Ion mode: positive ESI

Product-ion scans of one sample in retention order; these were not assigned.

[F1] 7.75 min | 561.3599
87.0377	3
89.0508	4
117.0880	3
133.0879	6
177.1145	5
178.0994	3
221.1501	2
249.0739	3
285.0104	4
311.3003	7
312.2980	3
343.7473	3
350.2743	2
365.7852	4
375.2185	3
433.3355	3
479.2924	3
501.3695	3
501.4400	3
532.8837	4
550.8736	4
551.8716	2
558.3317	6
558.4018	4
559.2985	3
559.3463	4
559.4019	4
561.3619	100

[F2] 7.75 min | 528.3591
95.0476	69
121.1022	43
133.0881	43
148.1006	49
169.0989	47
184.2157	43
193.1332	61
217.1204	76
241.1936	49
244.1159	57
311.2979	96
312.3061	51
321.2394	49
336.1729	41
340.2780	43
404.7560	39
411.3606	39
419.2398	47
453.0262	41
469.3556	49
473.3000	45
510.0082	41
525.3649	53
526.2995	39
526.3580	100
526.4217	41
526.4669	39
526.8401	45

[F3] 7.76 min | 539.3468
80.9432	3
121.0955	3
163.0393	2
207.0031	4
233.1141	2
267.2600	3
298.2238	3
310.2804	2
311.2931	15
312.2924	5
317.2173	2
353.7187	4
372.0957	3
419.3224	3
479.2246	3
480.4073	2
516.1986	3
526.2936	3
535.8381	3
536.4558	2
537.2769	3
537.3412	3
537.8429	5
539.3466	100

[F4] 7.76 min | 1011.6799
119.0826	6
143.1045	6
256.0620	6
291.1425	6
294.2278	9
311.2904	13
312.3009	8
356.3160	7
357.0395	7
397.3340	6
451.2546	7
483.3431	8
501.2679	6
515.1182	6
620.4177	7
687.4403	6
697.4410	7
871.5364	7
883.5375	7
976.1710	7
991.6926	7
993.3119	7
995.5525	10
1007.6550	18
1008.6543	7
1009.6292	14
1009.7607	9
1011.6837	100

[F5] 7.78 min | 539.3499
89.0604	4
97.1011	7
203.1391	3
230.9295	3
247.1550	4
251.1322	3
255.1691	4
311.2957	6
339.9435	5
401.0007	4
423.3663	4
493.2821	3
495.3441	7
495.8367	3
520.5331	3
526.3742	4
536.8259	5
537.0220	4
537.2968	3
537.3777	10
537.8264	4
539.3486	100

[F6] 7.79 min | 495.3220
116.9596	2
133.0860	3
149.1259	2
181.0508	2
195.1243	2
209.0794	2
235.1713	2
244.9873	2
297.2145	2
303.1661	2
311.2909	4
312.2955	2
331.1716	2
339.1656	2
339.9629	2
349.0275	2
365.2479	2
432.5216	2
433.3584	2
453.3259	3
453.3723	2
457.1105	2
476.3534	2
481.3233	3
492.8326	2
493.2986	2
493.3564	2
495.3206	100

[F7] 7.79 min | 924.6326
184.0692	4
199.0941	2
207.9197	3
279.1863	3
297.2193	4
312.3084	4
313.2980	3
423.2894	2
444.8798	3
493.1596	3
494.3094	4
601.2311	3
639.3679	3
640.3510	3
660.2332	3
687.4195	3
798.9770	3
805.3879	3
885.5184	3
907.6273	3
920.2245	3
920.6050	7
920.7326	4
921.5246	4
921.6127	8
921.9987	13
923.0352	4
924.6297	100

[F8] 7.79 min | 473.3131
89.0591	6
96.0861	6
133.0836	5
133.1008	4
179.0843	4
205.2030	6
210.9665	7
227.1057	6
233.0787	4
265.1616	8
311.2952	4
311.3187	12
313.3081	5
409.3257	5
413.3860	6
427.3458	11
430.3583	4
440.3486	4
457.3310	4
459.3343	4
470.3465	5
471.2971	4
471.3430	6
471.7921	5
473.3109	100

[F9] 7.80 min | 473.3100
89.0587	12
97.1025	7
111.1177	7
135.1243	11
154.1002	9
164.1478	5
174.0840	8
177.1116	5
219.1435	5
232.0047	6
233.0304	6
311.2949	12
328.6640	6
357.1775	5
428.3581	11
451.0330	6
470.3813	11
471.2936	6
471.3629	5
473.3084	100

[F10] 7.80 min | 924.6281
145.0871	2
185.0852	2
236.9573	2
243.1534	2
246.2310	2
267.1322	2
283.2651	2
289.0547	2
333.2850	2
337.2368	2
422.9132	2
431.9565	2
531.3518	2
545.9700	2
639.3483	2
678.9658	2
755.4568	2
873.3448	2
892.1586	2
911.3647	2
920.5457	2
920.6189	2
921.6252	5
922.0149	6
922.5798	2
922.6234	3
922.9934	3
924.6351	100

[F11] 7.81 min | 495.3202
117.0906	8
123.0394	4
125.0909	4
148.0254	4
155.0975	5
189.1145	4
223.0713	7
291.1378	4
311.2932	14
332.9599	3
397.8234	7
447.3805	4
453.3296	3
454.2834	5
457.2946	3
493.3217	8
493.3522	9
495.3227	100

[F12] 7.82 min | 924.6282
168.9939	3
174.0522	3
184.8878	4
199.0923	4
215.1223	8
265.1268	3
283.2658	3
304.9456	3
325.0694	4
390.2111	3
449.1375	3
504.7518	3
521.0160	4
545.3304	4
565.9638	6
640.3839	3
673.4822	3
677.9761	4
729.4705	4
880.6333	4
886.1208	3
897.9458	5
920.6031	5
921.5510	4
921.6934	5
922.0018	15
922.0958	4
924.6323	100

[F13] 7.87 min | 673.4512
147.1029	8
175.1375	8
177.1102	9
184.1155	8
186.8942	5
205.1275	10
283.1785	7
311.2925	12
329.2171	9
332.0266	5
363.1578	5
385.2188	6
389.2180	5
392.1976	7
407.1837	9
425.8479	6
451.3192	6
506.3243	5
517.1891	5
568.2925	6
612.8525	6
657.3224	5
659.0006	8
669.4656	8
669.9222	12
670.4593	18
671.4451	16
673.4567	100

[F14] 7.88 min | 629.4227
123.1168	3
133.0741	3
137.1338	4
138.1069	3
169.0889	4
187.0718	3
225.1388	3
243.1058	3
265.1637	4
275.1119	3
311.2904	3
327.2617	2
363.1684	3
405.3519	2
420.2365	3
442.3391	2
469.3557	4
547.4250	2
571.4008	2
572.4077	3
572.4454	4
573.0118	3
608.4898	3
624.7237	3
626.4389	11
626.5020	3
627.4506	10
629.4247	100

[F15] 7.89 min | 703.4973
419.2246	1
703.4966	100

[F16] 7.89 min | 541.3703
143.0713	3
151.0718	2
163.1113	2
165.1248	2
231.0733	3
232.1053	4
275.1171	3
276.1174	2
301.2261	2
311.3061	3
313.2711	2
424.7509	2
428.9856	2
433.3317	4
482.3282	2
483.3719	2
486.7856	3
499.3940	2
501.3334	2
505.2802	3
539.0045	3
539.3121	2
539.3737	9
539.4087	9
539.6757	3
539.7137	2
541.3740	100

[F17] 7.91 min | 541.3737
111.0799	5
189.0518	6
191.0632	5
211.0931	5
221.1768	4
228.8722	7
259.0481	5
275.1080	16
418.2411	3
432.3588	5
465.3454	4
483.3840	6
497.3523	4
499.3368	4
502.3310	3
503.3944	4
508.3420	4
521.4318	4
523.4128	3
538.6085	3
539.0160	6
539.3722	5
539.8666	7
541.3717	100

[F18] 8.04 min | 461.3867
83.0501	5
133.0860	4
147.1081	4
183.0612	5
190.9297	5
200.1638	3
201.1607	4
204.9739	5
285.2608	5
311.2949	100
312.2978	26
381.3511	5
382.3555	5
459.3537	6
459.4140	5

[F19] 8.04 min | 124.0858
123.0889	11
124.0347	3
124.0873	100
124.1277	6

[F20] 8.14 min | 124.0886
115.9634	3
124.0871	100

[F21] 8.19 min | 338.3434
83.0839	7
95.0869	11
99.0722	5
100.0749	12
111.0781	4
111.1208	9
114.1324	6
115.0555	4
121.0940	7
123.1146	7
125.0976	5
127.1471	6
128.1058	5
156.1293	6
165.1641	5
195.1768	4
212.2064	5
221.1606	6
235.2392	6
256.2628	6
265.2457	5
279.2480	5
281.0280	7
303.3032	7
321.3138	16
321.3514	6
323.3198	5
338.3441	100

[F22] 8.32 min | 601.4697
122.0339	5
151.0923	6
172.9428	4
184.8878	6
212.9959	7
221.1386	6
294.2177	7
335.9821	4
343.1465	8
343.2292	5
377.3108	5
409.3477	4
410.3536	4
411.3593	4
412.3409	9
414.3770	5
452.2195	7
452.7275	5
462.0923	7
476.6599	4
479.1572	5
505.6866	6
551.9226	4
565.0305	4
599.4708	13
601.4689	100

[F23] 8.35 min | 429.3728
81.0693	6
82.9445	5
90.9766	5
95.0874	6
97.1019	6
120.0856	5
135.1092	9
157.1001	7
161.1354	6
163.1147	14
163.1538	5
173.0799	5
189.1300	6
201.1322	7
215.1363	6
231.1723	8
245.1891	5
247.1666	5
255.2083	7
262.2652	5
309.2875	6
381.1440	7
383.3671	10
393.3286	7
411.3706	6
412.3743	11
427.3071	6
429.3771	100

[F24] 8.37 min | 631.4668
80.9502	7
121.1076	6
157.0794	4
234.1356	4
254.0595	4
259.9440	4
261.2202	4
267.1400	4
299.8216	4
324.7973	5
331.1757	4
347.2220	4
377.1443	7
426.0458	3
463.0121	5
463.9330	5
467.7302	5
481.3849	5
494.7865	5
551.0294	8
628.4557	4
629.3378	4
629.4745	6
631.4670	100

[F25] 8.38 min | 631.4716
127.0360	2
164.0387	2
190.9171	3
192.9050	2
203.0501	3
211.0873	2
218.9259	2
253.1393	4
281.1722	2
284.2639	3
311.2693	2
342.7770	3
343.1942	3
344.2239	3
349.1627	2
362.1826	3
372.0977	2
388.8903	2
403.1025	2
425.7786	3
434.2880	3
453.0642	3
481.3623	4
489.3493	2
531.2523	2
629.4186	2
629.4697	5
631.4659	100

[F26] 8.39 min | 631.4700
135.1133	2
173.0756	2
225.8788	3
240.1056	2
339.1863	3
394.3282	2
403.0898	2
460.9855	2
463.2337	2
465.2115	2
468.3332	2
545.0139	2
575.4357	2
592.5008	2
601.3633	2
611.0294	2
627.0295	2
628.3795	2
629.4760	5
631.4708	100

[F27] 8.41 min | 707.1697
129.0917	4
173.0816	4
217.1100	4
223.0666	5
225.0479	4
238.9797	6
266.9981	4
268.9779	3
297.0860	4
298.0861	4
305.2007	4
355.0715	8
357.0609	6
359.0704	3
361.0239	4
363.2355	3
369.0134	3
371.1074	5
373.0960	5
401.8554	4
485.0200	3
542.1995	4
557.4576	4
679.8011	3
703.4074	5
704.1886	3
704.4073	5
707.1684	100

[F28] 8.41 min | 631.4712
131.0919	3
135.1127	4
153.0915	3
157.0304	3
180.9198	3
190.9049	4
209.0789	4
215.0905	3
224.0653	3
225.0737	3
245.1532	3
265.1224	3
288.1115	3
311.1421	3
312.8254	3
324.0315	2
332.9573	3
337.2676	3
340.2675	3
478.8914	5
494.2305	4
533.3685	2
613.3355	3
628.3605	3
629.3021	3
629.4141	3
629.5466	3
631.4694	100

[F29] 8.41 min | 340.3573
83.0863	6
84.0831	4
97.0993	4
99.0753	5
111.1179	4
121.0967	6
123.1155	4
144.1395	5
187.0353	6
200.0458	9
211.0976	5
215.0912	5
270.3117	4
282.2719	9
285.2975	5
308.1499	5
312.2305	3
321.3154	4
322.3191	7
338.3181	4
338.3503	17
340.3591	100

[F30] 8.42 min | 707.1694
115.0849	3
204.1595	4
205.1770	3
223.0670	3
261.1331	3
272.9743	3
284.8201	3
299.0578	8
300.9885	4
322.9852	3
323.1599	3
355.0858	3
355.1452	3
358.0741	3
359.0309	3
361.0229	5
371.1037	7
374.0543	3
374.8010	3
399.0740	3
403.0198	4
445.1123	3
446.1239	5
447.1370	4
472.8473	3
693.2170	3
705.4812	3
707.1709	100

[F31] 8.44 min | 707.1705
165.1169	4
166.1284	3
167.0544	3
174.9540	2
184.8931	3
223.0611	7
225.0389	3
267.1421	2
283.0247	3
301.0588	4
356.0812	2
357.0554	3
358.0616	2
359.0410	2
361.2326	4
371.1114	4
373.0928	7
375.1909	2
379.8741	2
385.2404	4
402.7776	2
430.0700	3
445.1211	7
447.1115	3
495.2686	3
703.4828	8
705.4745	3
707.1667	100

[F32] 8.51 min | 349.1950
180.9158	40
237.1616	53
257.1179	53
295.2046	53
319.1392	57
347.1700	100
347.2034	34

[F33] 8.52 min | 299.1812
153.1297	9
164.0711	8
206.9697	8
237.1705	6
253.1838	8
255.9787	8
256.9170	6
276.8457	8
283.1783	8
284.2147	9
299.1815	100

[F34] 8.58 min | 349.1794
141.0929	4
175.0881	7
184.8880	3
187.0808	5
197.1114	5
246.1257	6
261.1321	8
288.1308	4
309.9849	3
349.1846	100

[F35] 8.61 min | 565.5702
164.1555	6
171.0720	7
203.0518	7
230.1281	10
248.8405	9
279.0640	7
281.2971	7
282.2828	29
283.2809	7
288.8688	6
299.3023	7
307.1594	9
308.2914	7
309.3318	10
310.3134	41
311.3142	25
319.2221	7
327.3391	16
341.7741	6
369.2252	7
400.9330	10
401.1460	9
421.2340	9
453.3477	10
499.6735	9
517.0334	9
530.5265	7
565.5665	100

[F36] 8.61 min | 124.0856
83.0611	3
107.0587	2
110.0608	2
124.0867	100

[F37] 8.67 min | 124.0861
83.0586	2
124.0864	100

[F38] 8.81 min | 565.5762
113.1306	3
173.0795	3
221.1145	4
252.0604	3
266.1046	2
281.2909	8
282.2787	81
283.2848	34
284.2761	4
299.3035	14
300.3062	3
309.3241	11
310.3110	78
311.3129	23
325.3217	3
327.3395	20
328.3457	8
330.0161	3
342.7729	3
369.3570	3
394.8282	5
395.2189	4
424.7457	3
450.7776	3
532.4767	3
562.4044	3
563.4858	3
565.5717	100

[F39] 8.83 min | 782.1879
101.0700	11
176.9978	10
181.0833	12
191.9032	11
193.0637	14
224.0637	9
229.1100	8
235.1004	8
273.1713	10
283.2631	8
305.1788	8
307.2774	8
342.7789	9
345.1761	8
370.7993	10
443.0105	8
444.6916	12
446.1214	10
450.7432	13
462.7016	9
510.3267	10
544.5991	10
570.7847	12
662.1846	9
720.9713	10
723.4681	13
779.4850	9
782.1815	100

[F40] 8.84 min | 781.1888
91.0589	4
134.0133	3
211.9165	4
217.1189	4
223.0583	6
226.0403	3
251.1211	3
258.9657	3
279.8861	6
284.8216	6
299.0759	4
301.0587	3
319.0156	3
330.1041	3
341.0011	4
355.0672	3
356.0841	3
357.0443	3
358.0550	3
445.0948	3
447.1220	7
525.3062	3
529.3442	3
579.1414	3
698.9805	3
777.5402	4
779.5388	3
781.1898	100

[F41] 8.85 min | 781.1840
193.1130	3
227.0408	3
239.1284	3
266.0222	5
284.8070	4
285.0109	3
297.0880	4
299.0644	4
301.0708	10
302.8196	3
311.1627	3
312.6912	3
355.0488	3
371.1099	5
436.9906	5
442.2431	3
447.0854	3
568.6702	4
612.0200	3
612.6283	3
614.6468	3
633.0534	3
685.5380	4
717.3396	4
761.5891	3
769.4843	3
779.4739	3
781.1873	100

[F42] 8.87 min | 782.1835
108.0885	8
184.8917	6
186.0852	6
217.1341	6
225.0574	7
284.8086	7
299.2863	10
300.8485	7
301.0821	6
305.1608	5
305.1964	5
349.1992	6
371.0979	4
373.1001	7
395.3559	4
438.8748	5
443.2754	8
446.1363	4
452.7191	6
475.3880	5
515.2819	4
544.6342	4
615.4677	8
620.5551	6
697.9354	5
762.9861	5
778.8123	5
782.1904	100

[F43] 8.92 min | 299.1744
82.9435	88
169.1496	92
172.1125	64
240.1377	100
254.1738	76

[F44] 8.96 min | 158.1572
74.9378	18
140.0719	5
158.1560	100

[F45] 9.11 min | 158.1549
99.0716	7
102.0904	5
115.9641	13
133.9761	12
141.0942	6
158.1538	100

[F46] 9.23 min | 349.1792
99.0365	5
135.0025	4
139.1100	3
181.0498	6
209.0171	4
209.1037	3
232.1554	4
241.1164	5
265.0499	5
301.0509	3
331.1057	4
347.1722	11
349.1841	100

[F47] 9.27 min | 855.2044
91.0563	7
165.0737	8
173.0718	7
190.9086	8
190.9945	7
265.0919	9
269.9790	6
284.9960	9
299.0668	8
301.0543	10
349.7927	7
356.0749	12
357.0688	14
360.0643	8
362.0292	10
371.0508	7
371.0996	11
371.1343	8
378.0318	8
431.1190	7
446.1297	12
449.1083	10
481.7214	7
517.2214	6
529.0299	7
845.0912	8
852.5653	6
855.2081	100

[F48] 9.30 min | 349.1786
181.9478	87
245.0940	83
294.1684	83
328.9954	73
347.1626	100

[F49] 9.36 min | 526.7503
190.9024	100
191.8967	9
192.9016	8
208.9066	11
209.9122	12
231.9353	4
261.2006	5
318.9940	7
327.0861	7
358.8132	9
363.1665	5
368.1004	6
369.0598	4
401.0211	4
424.0711	7
450.1124	7
465.9880	4
491.1555	4
506.9512	6
524.3689	4

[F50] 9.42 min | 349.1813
184.1098	2
214.9938	2
234.0690	3
249.1241	2
251.1616	3
256.0890	2
281.0328	2
291.1617	2
304.2381	3
310.3501	3
321.9176	4
332.0931	2
347.1573	2
349.1830	100

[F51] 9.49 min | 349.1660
142.0475	64
181.0694	97
271.1673	85
291.1360	100
331.1856	85
347.1742	100
